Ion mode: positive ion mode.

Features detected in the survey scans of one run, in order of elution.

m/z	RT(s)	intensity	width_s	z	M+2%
670.615	921	1.3e1	3	-	-
314.914	921	1.1e1	2	-	-
245.889	922	4.9e1	6	-	-
794.582	922	4.7e1	9	-	-
524.522	922	4.4e1	20	-	-
800.551	922	4.0e1	8	-	-
534.504	922	3.5e1	4	-	-
508.494	922	3.0e1	13	-	-
579.576	922	2.5e1	7	-	-
605.590	922	2.3e1	3	-	-
632.621	922	3.5e1	7	-	-
286.913	922	2.2e1	10	-	-
619.615	922	2.0e1	6	-	-
182.198	922	1.9e1	14	-	-
507.285	922	1.8e1	3	-	-
675.659	922	1.6e1	4	-	-
436.385	922	1.4e1	8	-	-
109.520	922	1.2e1	13	-	-
417.235	922	1.2e1	8	-	-
241.895	923	3.3e1	11	-	-
494.479	923	2.6e1	7	-	-
546.513	923	2.5e1	20	-	-
506.477	923	2.3e1	14	-	-
482.468	923	2.2e1	5	-	-
603.571	923	1.7e1	6	-	-
167.987	923	1.6e1	6	-	-
587.540	923	1.6e1	7	-	-
663.658	923	1.4e1	3	-	-
663.472	923	1.1e1	4	-	-
691.709	923	1.0e1	3	-	-
125.975	923	9.1e0	7	-	-
592.593	923	4.1e1	6	-	-
572.523	923	2.7e1	6	-	-
541.559	923	1.6e1	5	-	-
635.638	923	1.6e1	5	-	-
452.409	923	1.4e1	5	-	-
282.918	923	1.2e1	8	-	-
145.962	924	4.2e1	5	-	-
138.983	924	3.3e1	6	-	-
648.646	924	3.2e1	14	-	-
146.985	924	3.1e1	22	-	-
630.599	924	2.7e1	9	-	-
561.523	924	2.0e1	6	-	-
583.610	924	1.8e1	9	-	-
661.658	924	1.7e1	10	-	-
244.889	924	1.7e1	7	-	-
612.555	924	1.6e1	4	-	-
673.638	924	1.2e1	4	-	-
564.555	924	5.2e1	23	-	-
548.516	924	3.5e1	5	-	-
614.574	924	2.1e1	4	-	-
570.498	924	1.9e1	5	-	-
672.643	924	1.8e1	5	-	-
528.553	924	1.7e1	13	-	-
538.539	925	4.4e1	13	-	-
578.568	925	4.3e1	5	-	-
580.582	925	4.3e1	6	-	-
660.643	925	3.0e1	11	-	-
704.712	925	1.5e1	9	-	-
495.470	925	1.0e1	6	-	-
549.538	925	2.2e1	4	-	-
494.820	925	2.0e1	4	-	-
470.479	925	1.6e1	6	-	-
111.280	925	1.2e1	4	-	-
512.533	926	2.8e1	5	-	-
556.591	926	2.6e1	5	-	-
154.972	926	1.5e1	5	-	-
102.508	926	1.4e1	5	-	-
124.969	926	1.3e1	3	-	-
799.538	926	5.1e1	8	1	-
534.504	926	3.6e1	9	-	-
582.605	926	3.3e1	9	-	-
539.539	926	2.5e1	11	-	-
600.546	926	2.4e1	8	-	-
100.959	926	1.6e1	8	-	-
167.995	926	1.2e1	5	-	-
609.372	926	1.2e1	4	-	-
733.455	926	1.0e1	4	-	-
335.292	926	9.1e0	5	-	-
580.590	927	4.9e1	3	-	-
649.656	927	2.6e1	5	-	-
520.489	927	2.5e1	3	-	-
674.671	927	2.2e1	5	-	-
619.604	927	1.7e1	4	-	-
401.298	927	1.6e1	5	-	-
217.110	927	1.0e1	3	-	-
519.470	927	9.1e0	5	-	-
540.552	927	3.9e1	22	-	-
596.609	927	3.9e1	2	-	-
610.621	927	3.4e1	6	-	-
700.685	927	1.8e1	5	-	-
659.621	927	1.6e1	5	-	-
246.884	927	1.1e1	6	-	-
571.507	927	1.0e1	9	-	-
634.634	928	4.0e1	25	-	-
618.611	928	3.8e1	9	-	-
510.512	928	3.8e1	15	-	-
622.629	928	3.5e1	3	-	-
594.612	928	3.3e1	6	-	-
794.595	928	3.3e1	3	-	-
142.992	928	3.0e1	11	-	-
758.564	928	1.5e1	3	-	-
690.681	928	1.4e1	3	-	-
682.621	928	1.2e1	8	-	-
101.969	928	1.0e1	8	-	-
223.996	928	5.1e1	9	-	-
562.547	928	4.3e1	5	-	-
593.582	928	2.7e1	8	-	-
644.619	928	2.7e1	10	-	-
628.592	928	2.5e1	4	-	-
607.599	928	2.4e1	5	-	-
715.205	928	2.1e1	15	-	-
167.986	928	1.8e1	4	-	-
357.271	928	1.8e1	5	-	-
701.650	928	1.2e1	3	-	-
626.672	928	1.0e1	4	-	-
593.596	929	2.5e1	6	-	-
523.513	929	2.0e1	6	-	-
633.632	929	1.7e1	7	-	-
601.550	929	1.5e1	5	-	-
112.091	929	1.5e1	6	-	-
621.624	930	2.5e1	11	-	-
117.964	930	2.2e1	19	-	-
182.192	930	2.1e1	5	-	-
570.610	930	1.4e1	4	-	-
456.468	930	1.2e1	6	-	-
656.603	930	1.2e1	7	-	-
566.571	930	5.1e1	24	-	-
606.608	930	4.8e1	4	-	-
594.603	930	4.7e1	10	-	-
510.506	930	3.8e1	14	-	-
702.687	930	1.8e1	7	-	-
513.544	930	1.6e1	5	-	-
608.614	931	4.5e1	14	-	-
551.546	931	2.7e1	13	-	-
549.522	931	2.4e1	5	-	-
453.792	931	2.3e1	11	-	-
525.515	931	2.2e1	6	-	-
494.468	931	2.1e1	3	-	-
532.497	931	2.1e1	3	-	-
511.523	931	1.7e1	5	-	-
284.916	931	3.2e1	13	-	-
113.968	931	3.1e1	9	-	-
651.669	931	2.4e1	9	-	-
688.694	931	2.4e1	3	-	-
581.585	931	2.3e1	8	-	-
589.551	931	2.2e1	5	-	-
480.459	931	1.7e1	4	-	-
313.917	932	2.0e1	6	-	-
482.481	932	1.9e1	3	-	-
684.655	932	1.6e1	5	-	-
509.497	932	1.6e1	4	-	-
457.347	932	1.4e1	4	-	-
568.589	932	3.7e1	6	-	-
646.636	932	3.3e1	7	-	-
498.508	932	3.1e1	10	-	-
558.517	932	2.2e1	4	-	-
625.636	932	1.9e1	5	-	-
505.272	932	1.4e1	5	-	-
399.316	932	1.2e1	5	-	-
478.444	932	1.1e1	4	-	-
111.978	932	9.4e0	5	-	-
138.983	933	2.8e1	25	-	-
660.658	933	2.7e1	5	-	-
178.997	933	1.2e1	3	-	-
542.482	933	9.6e0	3	-	-
501.385	933	9.1e0	4	-	-
618.601	933	4.5e1	15	-	-
624.652	933	3.7e1	10	-	-
607.609	933	3.4e1	4	-	-
662.665	933	3.3e1	33	-	-
553.562	933	2.8e1	15	-	-
609.623	933	2.3e1	5	-	-
103.961	933	1.8e1	7	-	-
470.473	933	1.6e1	6	-	-
640.586	933	1.5e1	4	-	-
616.587	934	3.8e1	7	-	-
526.540	934	3.3e1	10	-	-
565.558	934	3.3e1	12	-	-
547.505	934	2.1e1	7	-	-
515.545	934	1.0e1	6	-	-
481.470	934	9.7e0	4	-	-
245.889	934	2.9e1	3	-	-
241.886	934	2.8e1	5	-	-
549.519	934	2.5e1	10	-	-
286.910	934	1.7e1	5	-	-
489.344	934	1.3e1	7	-	-
537.523	935	3.2e1	10	-	-
605.581	935	2.5e1	4	-	-
678.708	935	2.4e1	7	-	-
532.489	935	2.2e1	5	-	-
642.595	935	1.8e1	3	-	-
163.993	935	1.7e1	7	-	-
185.995	935	1.2e1	6	-	-
497.477	935	1.2e1	6	-	-
602.579	935	4.2e1	3	-	-
963.602	935	1.8e1	8	-	-
596.614	936	3.8e1	3	1	-
644.629	936	2.6e1	4	-	-
603.568	936	2.3e1	8	-	-
